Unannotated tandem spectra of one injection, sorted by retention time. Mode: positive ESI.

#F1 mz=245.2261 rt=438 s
245.226|100
189.164|49
175.148|43
163.148|41
149.132|36
109.101|35
95.086|34
135.117|29
121.101|28
161.132|27
123.117|25
81.070|22
107.086|22
203.179|21

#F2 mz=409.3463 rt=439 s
95.086|100
121.101|71
109.102|68
107.086|61
135.117|57
81.070|53
161.133|51
187.148|45
173.133|41
123.117|39
133.101|39
119.086|39
137.133|37
69.071|36

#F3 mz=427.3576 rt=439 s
95.086|100
109.102|75
135.117|67
121.101|59
107.086|56
81.070|55
161.133|39
123.117|37
147.117|35
119.086|34
133.101|34
149.133|32
163.149|30
137.133|29

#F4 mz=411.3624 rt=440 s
95.086|100
109.101|67
121.101|56
81.070|53
107.086|50
135.117|48
163.148|48
189.164|45
149.132|45
175.148|44
177.164|43
203.179|42
161.132|37
123.117|33

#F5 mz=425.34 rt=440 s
95.086|100
109.101|89
135.117|67
133.101|58
107.086|56
203.179|51
121.101|50
81.070|48
123.117|46
147.117|46
119.086|43
161.132|41
149.133|38
189.164|31

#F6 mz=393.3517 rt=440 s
95.086|100
149.133|83
393.351|82
255.211|71
81.070|64
215.179|63
213.164|61
137.132|60
109.101|59
163.148|50
121.101|45
107.086|41
241.195|39
187.148|39

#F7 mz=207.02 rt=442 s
115.964|100
133.975|17
135.117|12
189.164|10
133.101|5
107.086|5
95.086|4
147.117|4
64.015|4
116.973|3
119.086|3
184.002|3
151.112|2

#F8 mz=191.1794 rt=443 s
191.179|100
121.101|60
95.086|57
135.117|50
107.086|30
109.101|27
69.070|22
93.070|15
149.132|14
83.086|12
81.070|9
97.102|8
55.055|5
123.117|5

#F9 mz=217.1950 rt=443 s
217.195|100
161.132|61
109.101|60
95.086|53
147.117|52
107.086|41
121.101|34
119.086|34
105.070|27
123.117|27
133.101|26
81.070|20
175.148|19
135.117|16

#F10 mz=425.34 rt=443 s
95.086|100
109.101|75
121.101|59
191.179|51
107.086|48
149.133|48
135.117|45
161.132|41
81.070|40
203.179|39
217.195|39
123.117|37
147.117|36
119.086|32

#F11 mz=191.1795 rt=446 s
191.179|100
121.101|61
95.086|60
135.117|53
107.086|32
109.101|27
69.070|21
93.070|20
149.133|13
83.086|12
97.102|9
81.070|9
55.055|5
123.117|4

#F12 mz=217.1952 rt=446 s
217.195|100
109.101|69
161.132|58
95.086|57
147.117|56
121.101|43
119.086|39
107.086|34
133.101|33
105.070|27
123.117|25
81.070|24
175.148|19
69.070|18

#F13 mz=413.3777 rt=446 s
95.086|100
81.070|84
109.101|68
159.117|61
121.101|49
133.101|46
107.086|42
123.117|41
135.117|39
161.133|39
69.071|38
149.132|38
173.132|36
105.070|35

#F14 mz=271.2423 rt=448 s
271.242|100
105.070|81
95.086|80
137.133|58
81.071|54
119.086|47
109.102|44
69.071|42
135.117|39
133.101|37
107.086|31
147.117|31
57.071|31
161.133|30

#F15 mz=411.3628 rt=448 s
95.086|100
189.164|75
109.102|62
135.117|55
121.102|54
81.070|48
107.086|44
147.117|41
161.133|40
133.101|39
149.133|36
175.148|35
203.180|31
163.148|29

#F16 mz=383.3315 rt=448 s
95.086|100
119.086|97
121.102|74
81.071|70
161.133|66
191.180|62
175.148|53
109.102|53
135.117|53
107.086|52
133.101|51
147.117|50
105.070|47
149.133|46

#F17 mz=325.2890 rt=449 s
95.086|100
325.289|67
187.148|58
109.101|55
161.132|44
81.070|40
201.164|39
121.101|39
119.086|37
133.101|37
107.086|36
175.148|36
123.117|35
173.132|31

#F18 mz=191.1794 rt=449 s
191.180|100
121.102|83
95.086|76
135.117|67
107.086|46
109.102|36
69.071|27
93.070|24
149.133|16
83.086|15
81.070|15
135.081|12
97.102|10
133.101|10

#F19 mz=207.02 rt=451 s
115.964|100
133.975|18
135.117|12
189.164|9
133.101|5
107.086|4
147.117|4
184.001|3
119.086|3
116.973|3
151.112|2
95.086|2
81.070|2

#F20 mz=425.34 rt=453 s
95.086|100
109.102|91
121.101|67
135.117|66
81.070|59
107.086|53
123.117|48
133.101|44
161.132|42
203.179|38
147.117|38
149.132|37
425.337|37
217.195|36

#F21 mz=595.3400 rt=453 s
477.241|100
515.267|96
116.972|62
475.225|39
449.234|38
447.221|37
473.210|37
497.256|30
571.330|28
529.281|25
511.267|23
493.224|21
443.186|21
467.243|19

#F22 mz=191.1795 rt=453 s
121.101|100
191.179|96
95.086|85
135.117|74
107.086|48
109.101|44
69.070|32
93.070|27
83.086|19
149.132|17
97.102|17
81.070|16
55.055|9
123.117|8

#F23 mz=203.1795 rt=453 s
203.180|100
147.117|65
133.101|56
119.086|37
95.086|37
105.070|31
109.101|30
161.132|29
107.086|22
121.102|16
81.071|16
69.070|12
175.148|9
93.070|9

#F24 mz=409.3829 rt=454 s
95.086|100
109.102|96
81.070|51
137.133|48
121.101|47
123.117|43
107.086|34
163.148|32
149.132|32
135.117|32
63.988|24
257.226|23
191.180|21
409.383|21

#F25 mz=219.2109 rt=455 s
109.101|100
123.117|72
95.086|63
107.086|55
163.148|51
149.132|50
121.101|43
135.117|39
69.071|39
81.070|38
219.210|32
93.070|24
97.102|18
83.086|18

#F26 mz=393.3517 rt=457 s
95.086|100
81.070|61
109.101|51
137.132|47
187.148|43
121.101|43
393.352|42
123.117|41
107.086|36
135.117|35
189.164|35
149.132|33
215.179|31
147.117|31

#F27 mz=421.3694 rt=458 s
139.075|100
95.086|48
153.091|46
93.070|42
69.071|40
181.122|33
403.358|31
167.107|31
195.138|29
111.081|27
83.086|27
109.102|23
97.102|22
57.071|20

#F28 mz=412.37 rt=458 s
95.086|100
189.164|85
149.133|67
109.102|65
163.148|58
121.101|57
135.117|56
177.164|55
107.086|54
81.070|54
147.117|37
123.117|35
133.101|34
203.180|32

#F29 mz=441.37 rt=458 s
95.086|100
109.101|68
135.117|64
121.101|62
107.086|55
81.070|52
191.179|46
119.086|41
123.117|38
133.101|36
147.117|34
161.132|33
137.132|30
175.148|28

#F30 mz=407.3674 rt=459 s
95.086|100
109.101|74
133.101|64
81.070|55
121.101|53
135.117|42
107.086|42
137.132|41
123.117|38
161.132|36
187.148|35
119.086|33
147.117|33
159.117|32

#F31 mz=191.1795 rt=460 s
121.101|100
191.179|99
135.117|83
95.086|83
107.086|56
109.102|51
69.071|31
93.070|30
135.081|24
83.086|22
149.132|21
81.070|20
173.096|16
133.101|15

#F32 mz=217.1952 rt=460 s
217.195|100
109.102|84
95.086|69
161.133|63
121.101|61
147.117|52
133.101|47
107.086|42
159.117|41
119.086|39
123.117|34
81.070|30
105.070|27
175.149|23

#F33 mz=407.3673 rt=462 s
95.086|100
109.101|79
81.070|67
121.101|57
107.086|55
407.367|53
69.070|51
187.148|51
189.164|50
123.117|48
135.117|48
175.148|46
161.132|46
119.086|44

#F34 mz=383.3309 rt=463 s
95.086|100
121.101|74
161.132|73
109.101|71
81.070|64
107.086|61
119.086|60
149.132|59
163.148|52
175.148|47
135.117|47
191.179|46
147.117|46
133.101|43

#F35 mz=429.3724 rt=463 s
153.127|100
125.096|92
135.117|69
121.101|38
429.372|35
107.086|33
95.086|33
109.101|26
177.164|21
163.148|20
83.086|19
81.070|18
311.294|18
97.065|15

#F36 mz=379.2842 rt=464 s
179.107|100
161.096|52
133.101|52
107.086|42
93.070|22
135.117|21
121.065|14
105.070|6
109.101|6
119.086|5
95.086|5
57.071|5
81.070|4
180.110|4

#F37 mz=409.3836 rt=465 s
95.086|100
109.101|92
149.132|59
81.070|53
121.101|51
123.117|45
135.117|45
107.086|42
137.133|35
161.132|30
191.179|30
147.117|30
69.070|30
163.148|29

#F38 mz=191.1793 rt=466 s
191.179|100
121.101|75
135.117|65
95.086|64
109.101|42
107.086|40
69.070|23
93.070|21
149.132|17
83.086|15
81.070|15
135.081|11
97.101|10
123.117|7

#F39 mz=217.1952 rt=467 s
217.195|100
109.101|63
161.133|57
95.086|56
147.117|54
121.101|40
107.086|35
119.086|31
105.070|31
133.101|30
81.070|27
123.117|26
159.117|25
175.148|22

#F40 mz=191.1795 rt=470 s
191.179|100
121.101|89
95.086|81
135.117|77
107.086|49
109.101|39
69.070|27
93.070|26
81.070|26
83.086|20
149.132|19
97.101|12
135.081|11
55.055|11

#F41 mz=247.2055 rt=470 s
229.195|100
123.081|82
95.086|64
175.148|58
247.205|52
173.132|49
109.101|41
159.117|40
121.101|35
81.070|32
107.086|32
119.086|28
135.117|22
123.117|22

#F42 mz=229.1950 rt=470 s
229.195|100
173.132|47
159.117|47
145.101|22
121.101|19
187.148|15
107.086|15
119.086|15
95.086|15
133.101|14
147.117|13
81.070|11
109.101|11
135.117|11

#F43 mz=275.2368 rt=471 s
257.226|100
95.086|67
109.101|54
121.101|50
123.081|42
187.148|40
275.237|39
133.101|38
123.117|38
201.164|38
107.086|37
149.132|36
135.117|36
203.179|29

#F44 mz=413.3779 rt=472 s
95.086|100
149.133|89
163.148|67
109.102|62
177.164|62
81.071|56
121.102|53
107.086|51
135.117|49
123.117|36
191.180|27
203.180|24
93.070|24
189.164|24

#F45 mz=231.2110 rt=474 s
231.211|100
121.102|59
109.102|59
123.117|55
95.086|49
135.117|44
161.133|37
107.086|34
175.148|27
81.071|20
149.133|20
147.117|18
69.071|14
93.070|13

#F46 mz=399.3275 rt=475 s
193.122|100
181.122|97
95.086|81
109.102|58
81.070|54
85.065|45
175.112|45
147.117|41
123.117|38
137.133|36
135.117|35
179.107|32
107.086|32
71.050|31

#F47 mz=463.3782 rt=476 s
177.091|100
69.071|45
139.075|43
57.071|40
445.367|32
83.086|31
71.086|30
137.060|26
97.102|25
165.055|24
64.020|22
95.086|22
179.070|20
151.075|19

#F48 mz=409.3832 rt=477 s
95.086|100
109.101|88
163.148|66
81.070|61
149.132|59
121.101|56
123.117|50
107.086|48
135.117|45
69.070|34
137.132|32
161.132|32
191.179|30
147.117|28

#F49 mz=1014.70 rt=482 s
1014.699|100
1013.696|97

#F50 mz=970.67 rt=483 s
970.673|100
969.670|100

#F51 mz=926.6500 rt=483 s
925.644|100
926.647|97

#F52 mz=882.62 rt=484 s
881.617|100
882.620|94

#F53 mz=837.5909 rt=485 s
837.590|100

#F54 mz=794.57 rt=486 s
794.567|100
64.106|2

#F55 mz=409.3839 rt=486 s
95.086|100
137.132|78
109.101|78
81.070|56
121.101|40
123.117|39
229.195|29
107.086|27
135.117|27
149.132|24
163.148|21
189.164|20
69.070|18
133.101|17

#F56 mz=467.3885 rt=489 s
95.086|100
137.133|71
81.070|71
109.102|47
123.117|36
107.086|22
135.117|22
121.101|21
133.101|21
69.071|19
67.055|19
149.133|16
93.070|15
57.071|15

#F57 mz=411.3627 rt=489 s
163.148|100
95.086|93
109.102|80
81.070|71
107.086|53
121.101|53
149.133|50
177.164|48
203.180|44
135.117|44
187.149|42
189.164|41
175.148|41
123.117|39

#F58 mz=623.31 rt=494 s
562.289|100
563.291|35
462.235|17
623.312|16
461.229|15
534.254|14
594.275|10
561.287|8
460.221|6
474.237|5
535.254|4
463.237|4
595.279|3
506.221|3

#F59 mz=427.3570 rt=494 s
95.086|100
149.132|99
109.101|88
121.101|75
107.086|62
135.117|57
177.163|54
161.132|52
163.148|48
81.070|45
133.101|37
147.117|35
175.148|33
119.086|32

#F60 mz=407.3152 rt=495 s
179.107|100
133.101|58
161.096|49
107.086|42
93.070|23
135.117|21
95.086|18
109.101|16
81.070|12
121.065|11
105.070|10
119.086|9
121.101|8
69.070|6

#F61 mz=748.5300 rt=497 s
748.526|100
463.251|4
89.060|1
464.255|1

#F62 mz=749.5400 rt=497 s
749.533|100
464.257|1
463.254|1
81.070|1
95.086|1

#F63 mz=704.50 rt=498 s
704.500|100
419.225|4
64.025|1
64.021|1
420.229|1

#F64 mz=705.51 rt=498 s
705.508|100
420.229|1
419.227|1
645.467|1

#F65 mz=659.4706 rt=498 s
659.470|100
375.199|3

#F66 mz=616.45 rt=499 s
616.447|100
331.173|3

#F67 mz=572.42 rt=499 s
572.421|100
287.147|3

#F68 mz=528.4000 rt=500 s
528.395|100
243.120|2

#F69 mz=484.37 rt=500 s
484.369|100
64.025|3
199.094|1

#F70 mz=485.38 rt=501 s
485.378|100
89.060|1

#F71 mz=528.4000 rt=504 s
528.395|100
64.061|3
243.120|3
89.060|2

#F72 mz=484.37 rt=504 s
484.369|100
89.060|3
199.095|2
95.086|2

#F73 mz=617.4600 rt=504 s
617.458|100
81.070|1
109.102|1
95.086|1
107.086|1
93.071|1
161.133|1
119.086|1
69.071|1

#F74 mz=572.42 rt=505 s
572.422|100
287.147|4
89.060|3

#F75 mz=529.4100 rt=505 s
529.407|100
89.060|1
71.086|1
81.070|1

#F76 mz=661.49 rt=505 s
661.485|100
89.061|1

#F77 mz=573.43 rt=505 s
573.432|100
81.070|1
89.060|1

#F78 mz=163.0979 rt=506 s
163.098|100
122.071|95
54.035|88
81.045|74
136.087|38
95.061|13
107.086|8
121.064|8
123.080|8
113.964|6
121.076|6
140.082|5
120.056|4
97.076|4

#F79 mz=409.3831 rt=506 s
95.086|100
109.101|70
137.132|64
81.070|55
123.117|42
121.101|35
135.117|33
149.132|29
107.086|28
229.195|28
163.148|23
147.117|20
161.132|18
133.101|17

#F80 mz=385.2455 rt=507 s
273.120|100
160.995|77
102.012|39
385.244|29
118.973|6
71.086|4
274.123|4
57.071|4
231.098|3

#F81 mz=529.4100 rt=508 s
529.407|100
89.060|2
95.086|1
81.071|1

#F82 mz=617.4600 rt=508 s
617.459|100
89.060|1
81.070|1
95.086|1
93.070|1
109.102|1
107.086|1
121.101|1
135.118|1
57.071|1
71.086|1
119.086|1

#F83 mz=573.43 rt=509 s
573.433|100
89.060|1
95.086|1

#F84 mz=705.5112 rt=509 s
705.510|100
645.472|1
333.207|1

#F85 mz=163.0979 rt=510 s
122.071|100
163.098|97
54.035|87
81.045|71
136.087|40
95.061|11
121.064|8
123.080|6
121.076|5
140.082|5
107.086|5
97.076|5
120.056|4
146.071|4

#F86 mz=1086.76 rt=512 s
1086.757|100
1085.754|87

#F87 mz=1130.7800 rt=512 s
1130.783|100
1129.781|85

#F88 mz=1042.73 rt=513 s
1042.730|100
1041.728|93

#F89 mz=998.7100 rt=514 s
998.706|100
997.703|96

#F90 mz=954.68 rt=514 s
954.678|100
953.674|100
953.274|1

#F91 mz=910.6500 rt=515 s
909.648|100
910.651|98

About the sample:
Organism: Euphorbiaceae
Acquired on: Q-Exactive Plus
Preparation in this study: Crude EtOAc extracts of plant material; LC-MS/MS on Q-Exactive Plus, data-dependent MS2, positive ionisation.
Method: Q-Exactive Plus, ddMS2, positive mode
Setting: New Caledonia
Extract: ethyl acetate
Material: plant crude extract
Title: New Caledonian Euphorbiaceae part2
MassIVE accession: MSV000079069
